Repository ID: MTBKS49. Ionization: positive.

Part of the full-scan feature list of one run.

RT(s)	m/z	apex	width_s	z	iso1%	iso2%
730	685.254	7.2e1	9	-	-	-
730	717.259	6.2e1	5	-	-	-
730	427.703	5.7e1	9	-	-	-
730	661.407	5.5e1	8	-	-	-
730	637.262	1.7e2	15	1	56	-
730	707.223	1.3e2	4	1	55	-
730	672.268	7.1e1	10	-	-	-
730	409.265	6.3e1	13	-	-	-
730	503.329	5.8e1	5	-	-	-
730	383.247	5.6e1	3	-	-	-
730	653.254	5.6e1	5	-	-	-
731	776.453	9.6e1	12	-	-	-
731	722.228	7.6e1	2	-	-	-
731	656.271	8.5e1	15	-	-	-
731	641.254	7.9e1	7	-	-	-
731	758.439	7.5e1	4	-	-	-
731	835.458	6.3e1	4	-	-	-
731	853.443	6.1e1	13	-	-	-
732	533.341	9.3e1	6	-	-	-
732	111.518	9.1e1	11	-	-	-
732	672.261	6.7e1	3	-	-	-
732	848.446	6.3e1	6	-	-	-
732	647.392	6.1e1	28	-	-	-
732	819.477	5.5e1	5	-	-	-
732	869.411	4.9e1	12	-	-	-
732	669.250	1.0e2	23	-	-	-
732	475.302	8.0e1	5	-	-	-
732	581.408	6.4e1	16	-	-	-
732	653.264	5.7e1	6	-	-	-
732	693.366	5.7e1	4	-	-	-
732	717.245	5.4e1	6	1	57	-
732	503.336	5.3e1	7	-	-	-
733	687.266	1.3e2	29	-	-	-
733	865.415	9.6e1	9	1	72	-
733	705.265	1.2e2	6	-	-	-
733	850.451	1.1e2	16	-	-	-
733	773.432	7.9e1	9	-	-	-
733	739.247	5.7e1	7	-	-	-
733	839.424	5.4e1	12	-	-	-
734	833.457	1.3e2	17	-	-	-
734	600.426	6.7e1	24	-	-	-
734	728.271	4.9e1	8	-	-	-
734	245.878	4.8e1	18	-	-	-
735	501.340	8.7e1	7	-	-	-
735	701.261	8.0e1	4	-	-	-
735	531.339	8.0e1	30	-	-	-
735	832.442	6.8e1	12	-	-	-
735	383.254	5.5e1	5	-	-	-
735	454.287	1.1e2	11	1	31	-
735	685.246	7.0e1	11	-	-	-
735	659.380	6.8e1	10	-	-	-
735	835.465	6.7e1	9	-	-	-
735	642.246	5.3e1	3	-	-	-
736	847.454	1.8e2	19	-	-	-
736	627.430	1.1e2	4	-	-	-
736	791.442	1.0e2	19	-	-	-
736	703.265	1.0e2	10	-	-	-
736	834.454	5.7e1	8	-	-	-
736	686.258	5.7e1	8	-	-	-
736	497.328	5.5e1	10	-	-	-
736	611.392	5.3e1	4	-	-	-
736	828.502	8.1e1	17	-	-	-
736	685.258	7.2e1	5	-	-	-
736	522.350	4.8e1	18	-	-	-
737	629.406	9.2e1	7	-	-	-
737	883.400	6.7e1	9	-	-	-
737	866.431	4.8e1	7	-	-	-
737	858.512	9.1e1	27	-	-	-
737	660.231	7.9e1	6	-	-	-
737	186.980	6.3e1	61	-	-	-
737	417.183	6.0e1	13	-	-	-
738	523.245	6.5e1	15	2	41	-
738	646.420	5.7e1	4	-	-	-
738	826.470	5.0e1	6	-	-	-
738	628.439	5.0e1	5	-	-	-
738	277.175	7.5e1	16	-	-	-
738	759.442	5.9e1	11	1	50	-
738	853.426	5.5e1	5	-	-	-
739	140.993	8.1e1	9	-	-	-
739	653.254	5.7e1	21	-	-	-
739	633.397	5.6e1	9	-	-	-
739	617.428	5.0e1	4	-	-	-
739	497.339	4.9e1	5	-	-	-
740	555.365	8.5e1	35	1	36	-
740	279.153	7.9e1	4	-	-	-
740	616.411	7.9e1	31	-	-	-
740	864.467	6.5e1	11	-	-	-
740	619.334	5.3e1	7	-	-	-
740	654.260	4.8e1	21	-	-	-
740	855.437	4.8e1	6	-	-	-
741	631.411	1.0e2	2	-	-	-
741	641.264	8.3e1	2	-	-	-
741	383.251	6.8e1	6	-	-	-
741	883.404	6.7e1	6	-	-	-
741	859.503	5.8e1	10	-	-	-
742	705.264	1.2e2	6	-	-	-
742	863.461	1.1e2	25	-	-	-
742	646.430	7.6e1	24	-	-	-
742	677.229	6.2e1	12	-	-	-
742	647.409	5.1e1	11	-	-	-
742	205.081	4.8e1	8	-	-	-
742	243.881	9.5e1	81	-	-	-
742	660.223	7.3e1	3	-	-	-
742	276.049	7.0e1	6	-	-	-
743	721.244	1.1e2	4	-	-	-
743	243.879	9.1e1	5	-	-	-
743	501.312	8.1e1	4	-	-	-
743	882.412	5.0e1	8	-	-	-
743	638.266	2.0e2	28	-	-	-
743	844.495	1.2e2	11	-	-	-
743	533.346	9.5e1	33	-	-	-
743	831.450	9.5e1	5	-	-	-
743	279.155	9.3e1	29	-	-	-
743	442.700	7.0e1	21	2	77	-
743	722.227	6.6e1	6	-	-	-
743	935.368	6.3e1	13	1	82	-
743	882.422	5.3e1	6	-	-	-
744	707.249	1.1e2	4	-	-	-
744	883.414	5.8e1	20	-	-	-
744	425.685	5.1e1	6	-	-	-
744	776.447	9.2e1	7	1	51	-
744	633.403	5.6e1	5	-	-	-
745	674.250	2.0e2	10	-	-	-
745	597.406	1.3e2	18	1	46	-
745	705.273	1.1e2	6	-	-	-
746	671.264	1.7e2	61	1	60	-
746	442.198	1.2e2	29	-	-	-
746	701.244	6.8e1	5	-	-	-
746	759.454	6.7e1	14	-	-	-
746	659.388	6.0e1	6	-	-	-
746	285.166	5.2e1	10	-	-	-
746	757.444	1.6e2	35	1	49	-
746	655.269	1.5e2	46	-	-	-
746	637.257	1.3e2	14	-	-	-
746	417.188	5.2e1	6	-	-	-
746	527.240	5.0e1	18	-	-	-
747	656.276	1.1e2	17	-	-	-
747	641.428	1.0e2	9	-	-	-
747	139.987	6.7e1	74	-	-	-
747	706.266	6.5e1	8	-	-	-
747	722.238	6.2e1	9	-	-	-
748	707.236	1.1e2	6	-	-	-
748	758.443	8.3e1	4	-	-	-
748	611.386	5.1e1	18	-	-	-
748	670.262	5.0e1	17	-	-	-
748	692.225	5.7e1	4	-	-	-
748	859.487	5.3e1	11	-	-	-
749	845.462	6.8e1	3	-	-	-
749	865.426	6.1e1	7	-	-	-
750	691.234	1.3e2	10	-	-	-
750	631.408	1.0e2	16	-	-	-
750	656.269	9.4e1	6	-	-	-
750	719.252	6.9e1	10	-	-	-
751	660.230	7.5e1	11	-	-	-
751	688.264	6.2e1	19	-	-	-
751	856.522	5.1e1	6	-	-	-
751	850.446	6.4e1	4	-	-	-
752	851.444	7.0e1	11	-	-	-
752	935.375	6.8e1	6	-	-	-
752	687.415	5.8e1	4	-	-	-
752	503.221	5.8e1	7	2	65	-
752	721.238	1.1e2	10	-	-	-
752	557.377	7.8e1	6	-	-	-
752	677.223	5.6e1	6	-	-	-
752	685.246	5.6e1	6	-	-	-
753	511.227	1.1e2	7	-	-	-
753	425.187	6.4e1	9	-	-	-
753	826.474	5.7e1	6	-	-	-
753	529.232	5.6e1	11	-	-	-
754	543.357	1.0e2	7	-	-	-
754	471.192	9.6e1	5	2	53	-
754	521.227	8.4e1	9	2	55	-
754	659.395	5.5e1	5	-	-	-
754	835.468	5.0e1	9	-	-	-
754	520.228	1.2e2	21	2	68	-
754	512.228	9.0e1	21	2	46	-
754	881.416	8.6e1	25	1	64	-
754	1018.591	8.5e1	6	-	-	-
754	877.449	5.3e1	8	-	-	-
754	965.539	5.3e1	13	-	-	-
754	689.426	5.2e1	6	-	-	-
754	706.274	4.9e1	5	-	-	-
755	527.367	7.2e1	7	-	-	-
755	479.201	7.0e1	19	-	-	-
755	503.226	5.9e1	20	-	-	-
755	947.528	5.8e1	4	-	-	-
755	949.531	5.4e1	10	1	51	-
755	561.369	5.1e1	6	-	-	-
755	948.517	5.0e1	3	-	-	-
755	931.518	4.8e1	9	-	-	-
755	815.446	9.7e1	19	-	-	-
755	1023.535	8.7e1	13	1	61	-
755	545.373	6.2e1	6	1	42	-
755	501.326	6.0e1	7	-	-	-
755	642.433	5.9e1	5	-	-	-
755	472.190	5.6e1	12	-	-	-
755	513.341	5.3e1	4	-	-	-
756	1019.571	6.0e1	3	-	-	-
756	686.274	5.5e1	3	-	-	-
756	1023.547	7.5e1	6	-	-	-
756	787.488	7.4e1	10	-	-	-
756	846.470	5.4e1	3	-	-	-
757	543.364	9.6e1	5	-	-	-
757	833.444	6.4e1	3	-	-	-
757	633.399	5.5e1	7	-	-	-
758	427.200	5.7e1	11	2	51	-
758	689.271	1.3e2	4	-	-	-
758	629.404	6.1e1	9	-	-	-
758	921.464	5.3e1	4	-	-	-
759	863.457	1.3e2	9	-	-	-
759	527.358	7.6e1	11	-	-	-
759	616.405	6.0e1	6	-	-	-
759	501.337	5.2e1	6	-	-	-
759	689.280	1.2e2	16	1	53	39
759	856.533	7.6e1	10	-	-	-
759	1019.590	6.4e1	6	-	-	-
759	810.513	5.3e1	8	-	-	-
759	561.367	4.9e1	6	-	-	-
760	848.470	1.2e2	16	-	-	-
760	383.157	1.2e2	15	-	-	-
760	471.193	8.0e1	17	-	-	-
760	789.453	7.1e1	6	-	-	-
760	478.703	6.3e1	15	-	-	-
760	706.285	4.9e1	5	-	-	-
760	853.440	4.8e1	6	-	-	-
760	547.359	1.0e2	21	-	-	-
760	789.438	8.5e1	13	-	-	-
760	384.158	6.9e1	7	-	-	-
760	691.405	6.4e1	11	-	-	-
760	773.451	5.7e1	8	-	-	-
760	503.334	5.2e1	8	-	-	-
761	726.436	1.0e2	26	-	-	-
761	854.516	6.8e1	6	-	-	-
761	882.417	6.6e1	6	1	80	-
761	665.384	5.4e1	16	-	-	-
761	844.486	5.2e1	5	-	-	-
761	478.200	1.1e2	26	-	-	-
761	867.449	7.9e1	10	-	-	-
761	647.393	6.7e1	4	-	-	-
761	276.048	6.7e1	9	-	-	-
761	383.662	5.6e1	13	-	-	-
761	879.439	5.2e1	6	-	-	-
762	557.376	9.7e1	22	-	-	-
762	849.450	9.6e1	8	-	-	-
762	872.532	9.1e1	8	-	-	-
762	646.436	8.9e1	9	-	-	-
762	865.441	6.1e1	5	-	-	-
762	381.154	5.6e1	4	-	-	-
762	673.280	1.6e2	16	-	-	-
762	687.402	8.3e1	10	-	-	-
762	205.084	6.1e1	28	-	-	-
762	807.483	5.0e1	3	1	76	-
763	469.275	1.1e2	28	-	-	-
763	826.488	8.2e1	7	-	-	-
763	870.546	5.1e1	4	-	-	-
763	433.193	9.8e1	9	2	45	-
763	408.260	6.6e1	5	-	-	-
763	801.460	5.6e1	4	-	-	-
764	432.196	1.6e2	9	2	53	-
764	832.439	7.2e1	4	-	-	-
764	727.436	6.8e1	9	-	-	-
764	434.192	5.2e1	12	-	-	-
764	627.423	1.2e2	39	1	41	-
764	543.355	1.1e2	5	1	50	-
764	632.408	5.3e1	4	-	-	-
765	687.272	7.4e1	18	-	-	-
765	479.196	5.6e1	5	-	-	-
765	409.266	1.6e2	30	1	36	-
765	852.514	1.0e2	5	-	-	-
765	511.724	5.9e1	22	-	-	-
765	520.730	5.3e1	17	-	-	-
765	1024.548	5.1e1	10	-	-	-
766	705.416	9.6e1	16	-	-	-
766	616.415	8.7e1	8	-	-	-
766	811.346	5.2e1	8	1	64	-
767	731.392	1.6e2	18	-	-	-
767	408.183	8.6e1	5	2	48	-
767	801.471	7.6e1	4	-	-	-
767	852.416	6.8e1	6	-	-	-
767	899.414	6.7e1	4	-	-	-
767	545.365	6.1e1	14	-	-	-
767	841.530	5.2e1	3	-	-	-
768	753.314	9.8e1	8	-	-	-
768	672.275	8.3e1	5	-	-	-
768	868.416	8.0e1	6	-	-	-
768	580.403	5.9e1	4	-	-	-
768	632.414	5.5e1	12	-	-	-
768	600.422	5.5e1	3	-	-	-
768	819.465	1.2e2	11	-	-	-
768	516.331	1.0e2	2	-	-	-
768	814.441	9.3e1	4	-	-	-
768	740.440	8.4e1	6	-	-	-
768	663.382	8.0e1	4	-	-	-
768	893.470	7.5e1	5	-	-	-
768	865.419	7.4e1	18	-	-	-
768	679.391	7.1e1	10	-	-	-
768	721.407	7.0e1	10	-	-	-
768	368.153	6.5e1	17	-	-	-
768	483.248	5.9e1	10	-	-	-
768	813.917	5.1e1	21	-	-	-
769	517.345	2.1e2	25	1	31	23
769	533.342	1.5e2	8	1	37	-
769	773.407	9.4e1	5	-	-	-
769	781.359	9.4e1	6	-	-	-
769	810.495	9.4e1	10	1	42	-
769	660.377	9.0e1	8	-	-	-
769	687.402	8.5e1	10	-	-	-
769	501.338	8.1e1	5	-	-	-
769	895.535	7.0e1	4	-	-	-
769	839.533	6.2e1	4	-	-	-
769	769.480	6.0e1	10	-	-	-
769	509.196	5.5e1	8	-	-	-
769	607.431	5.0e1	5	-	-	-
769	812.910	4.9e1	12	-	-	-
769	845.450	1.5e2	19	-	-	-
769	843.504	1.5e2	8	-	-	-
769	872.534	1.4e2	7	1	60	-
769	812.493	1.4e2	20	-	-	-
769	840.521	1.2e2	23	-	-	-
769	821.441	1.0e2	2	-	-	-
769	869.401	8.7e1	5	-	-	-
769	751.329	8.6e1	6	-	-	-
769	801.459	8.4e1	5	-	-	-
769	779.392	8.0e1	4	-	-	-
769	787.472	7.9e1	5	-	-	-
769	912.546	7.8e1	10	-	-	-
769	802.458	7.4e1	4	-	-	-
769	705.273	7.1e1	7	-	-	-
769	744.458	7.0e1	8	-	-	-
769	483.253	6.9e1	15	-	-	-
769	764.368	6.9e1	6	-	-	-
769	897.426	6.4e1	3	-	-	-
769	521.229	6.2e1	15	-	-	-
769	582.414	6.0e1	27	-	-	-
769	367.144	5.9e1	12	-	-	-
769	915.431	5.5e1	4	-	-	-
769	788.487	5.4e1	3	-	-	-
769	629.394	5.3e1	5	-	-	-
769	735.315	5.2e1	5	-	-	-
770	661.390	1.7e2	23	1	40	-
770	815.453	1.5e2	5	-	-	-
770	867.415	1.4e2	6	-	-	-
770	631.404	1.1e2	20	-	-	-
770	793.462	1.0e2	20	-	-	-
770	777.458	9.2e1	24	-	-	-
770	691.395	9.0e1	7	-	-	-
770	779.375	8.6e1	11	-	-	-
770	545.356	8.6e1	9	-	-	-
770	616.404	8.4e1	5	-	-	-
770	663.375	8.2e1	3	-	-	-
770	511.332	7.2e1	8	-	-	-
770	425.688	6.6e1	4	-	-	-
770	737.316	6.4e1	4	-	-	-
770	633.398	6.1e1	9	-	-	-
770	898.551	6.0e1	12	-	-	-
770	749.389	5.4e1	3	-	-	-
770	696.391	5.2e1	3	-	-	-
770	824.498	1.9e2	6	1	65	-
770	818.470	1.6e2	20	-	-	-
770	579.392	1.3e2	12	-	-	-
770	516.337	1.2e2	4	-	-	-
770	376.152	1.2e2	22	2	41	-
770	763.354	1.1e2	4	-	-	-
770	854.514	9.1e1	4	-	-	-
770	740.434	8.3e1	16	-	-	-
770	531.339	8.2e1	8	-	-	-
770	426.190	8.1e1	6	-	-	-
770	780.378	7.4e1	7	-	-	-
770	921.492	7.2e1	3	-	-	-
770	377.150	6.4e1	5	-	-	-
770	822.919	6.0e1	3	2	128	-
770	518.344	6.0e1	2	-	-	-
770	821.916	5.9e1	20	2	156	-
770	901.393	5.4e1	4	-	-	-
771	581.410	1.5e2	26	-	-	-
771	747.379	1.4e2	21	-	-	-
771	852.529	1.3e2	5	-	-	-
771	527.243	9.4e1	7	-	-	-
771	182.958	9.3e1	4	-	-	-
771	827.485	8.1e1	6	-	-	-
771	527.350	8.1e1	10	-	-	-
771	739.435	8.0e1	4	-	-	-
771	769.335	7.5e1	5	-	-	-
771	528.234	6.2e1	10	-	-	-
771	475.303	5.8e1	15	-	-	-
771	619.344	5.7e1	4	-	-	-
771	883.423	5.3e1	3	1	73	-
771	895.554	4.8e1	3	-	-	-
771	689.395	1.2e2	10	-	-	-
771	857.535	1.2e2	8	-	-	-
771	911.527	1.0e2	6	-	-	-
771	511.221	9.6e1	12	-	-	-
771	447.264	8.3e1	8	-	-	-
771	947.518	7.9e1	22	-	-	-
771	1018.587	7.1e1	7	1	73	-
771	575.387	6.8e1	6	-	-	-
771	848.452	6.2e1	5	-	-	-
771	607.280	5.2e1	6	-	-	-
771	635.336	5.0e1	5	-	-	-
772	872.526	1.4e2	16	-	-	-
